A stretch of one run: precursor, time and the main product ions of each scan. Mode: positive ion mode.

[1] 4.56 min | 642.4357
TOP	625.4045
HIGH	642.4345, 505.3546
MID	487.3416, 385.2937, 119.0862
LOW	625.3190, 239.2375

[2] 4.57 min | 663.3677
TOP	663.3693
LOW	643.2720, 605.3273, 603.4120, 585.3302, 321.0279, 184.0744, 59.0675

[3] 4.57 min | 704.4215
TOP	644.2952
HIGH	605.3135
MID	704.4167, 643.2880
LOW	184.0747

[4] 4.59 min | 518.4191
TOP	518.4164
HIGH	100.1146
MID	473.3211, 419.3109, 417.2549, 417.1648, 361.1938
LOW	483.2499, 417.2354, 83.0863

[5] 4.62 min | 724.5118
TOP	623.3130
HIGH	683.2319, 622.3115
MID	184.0732, 102.1294
LOW	621.3077, 511.1878, 103.1318, 101.1172, 100.1135

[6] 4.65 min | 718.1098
TOP	184.0745
MID	621.3080, 603.5404, 98.0944, 97.0776
LOW	407.2831, 185.0736, 124.9991, 98.0813, 98.0655

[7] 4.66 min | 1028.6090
TOP	621.3074
HIGH	638.3352
MID	1028.6097
LOW	565.2447, 509.1829

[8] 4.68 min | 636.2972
TOP	621.3060, 619.2879
MID	619.3193, 337.1617
LOW	565.2471, 509.1917

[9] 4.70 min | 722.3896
TOP	621.3107
MID	623.3187, 102.1289, 100.1136
LOW	622.3135, 565.2467, 509.1847, 101.1150

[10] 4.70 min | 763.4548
TOP	143.1546
HIGH	763.4568
MID	703.3001, 143.1193

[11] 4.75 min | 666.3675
TOP	666.3673, 621.3095
MID	509.1846
LOW	565.2471

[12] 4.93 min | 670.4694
TOP	670.4716
MID	653.4811, 625.4117, 607.4618, 519.3672
LOW	625.3962, 519.3304, 505.3680, 385.2864, 119.0819

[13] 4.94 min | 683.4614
TOP	683.4645
HIGH	623.3182
LOW	666.3332, 623.4578, 623.4234, 549.4108, 545.2733, 511.2054, 510.1950, 59.0651

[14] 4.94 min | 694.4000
TOP	694.3985
HIGH	579.5339
LOW	621.3154, 579.5648, 407.2513, 74.0978

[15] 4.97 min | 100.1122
TOP	55.0581
HIGH	100.1141, 83.0878
LOW	53.0429

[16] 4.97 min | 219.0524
TOP	98.9754
HIGH	159.0336
MID	158.9984
LOW	71.9516, 54.9880

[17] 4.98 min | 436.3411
TOP	436.3394, 149.0240
HIGH	419.3119, 391.2822
MID	419.1650, 167.0317
LOW	353.1967, 279.1512, 127.0785, 71.0860

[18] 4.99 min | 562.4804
TOP	562.4854
HIGH	100.1133
LOW	545.3616, 480.4064, 378.2027, 303.1964, 88.1118, 59.0639

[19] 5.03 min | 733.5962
TOP	675.5436
HIGH	184.0730
MID	733.5934

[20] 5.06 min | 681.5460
TOP	681.5497
MID	622.4778, 621.3060, 498.4857
LOW	664.4757, 639.3198, 565.2493, 509.1902, 474.4680, 468.4730

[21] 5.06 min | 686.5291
TOP	675.5385
HIGH	686.5261
MID	638.4506, 514.4593, 184.0728
LOW	676.5316, 492.4656, 474.4666

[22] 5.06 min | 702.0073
TOP	702.0016
MID	672.4539
LOW	669.3827, 492.4764, 474.4845, 456.2627, 447.2616, 360.9938, 280.2613, 184.0735

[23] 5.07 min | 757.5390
TOP	757.5353, 697.5245
MID	638.4516
LOW	705.5027, 514.4644

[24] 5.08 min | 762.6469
TOP	675.5317
MID	184.0739
LOW	745.5275, 709.4938

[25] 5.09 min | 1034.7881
TOP	697.5245
HIGH	1034.7885
MID	638.4489
LOW	514.4590

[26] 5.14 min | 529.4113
TOP	59.0639
MID	446.2851, 139.1269, 100.1165
LOW	469.3694

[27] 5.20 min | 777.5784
TOP	678.5070
MID	718.4501, 594.4523, 184.0734
LOW	719.5776, 572.4813, 523.3584, 185.0762

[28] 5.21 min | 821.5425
TOP	821.5424
MID	739.5040, 723.5428, 219.1742
LOW	804.5217, 786.5237, 769.5200, 748.4559, 220.1785, 184.0736

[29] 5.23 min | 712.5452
TOP	701.5555
HIGH	712.5384, 184.0725
MID	664.4673, 540.4741
LOW	702.5648, 695.5026, 683.5375

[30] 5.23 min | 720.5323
TOP	720.5325
HIGH	621.3463
LOW	690.9975, 680.4281, 518.4932, 500.4818, 461.7906, 184.0733, 100.1129

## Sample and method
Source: Homo sapiens
Study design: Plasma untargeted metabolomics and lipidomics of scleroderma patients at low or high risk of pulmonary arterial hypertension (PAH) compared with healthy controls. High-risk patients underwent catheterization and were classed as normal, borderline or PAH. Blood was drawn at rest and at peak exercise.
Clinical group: scleroderma, low risk of PAH
Material: plasma
Treatment: rest
Method: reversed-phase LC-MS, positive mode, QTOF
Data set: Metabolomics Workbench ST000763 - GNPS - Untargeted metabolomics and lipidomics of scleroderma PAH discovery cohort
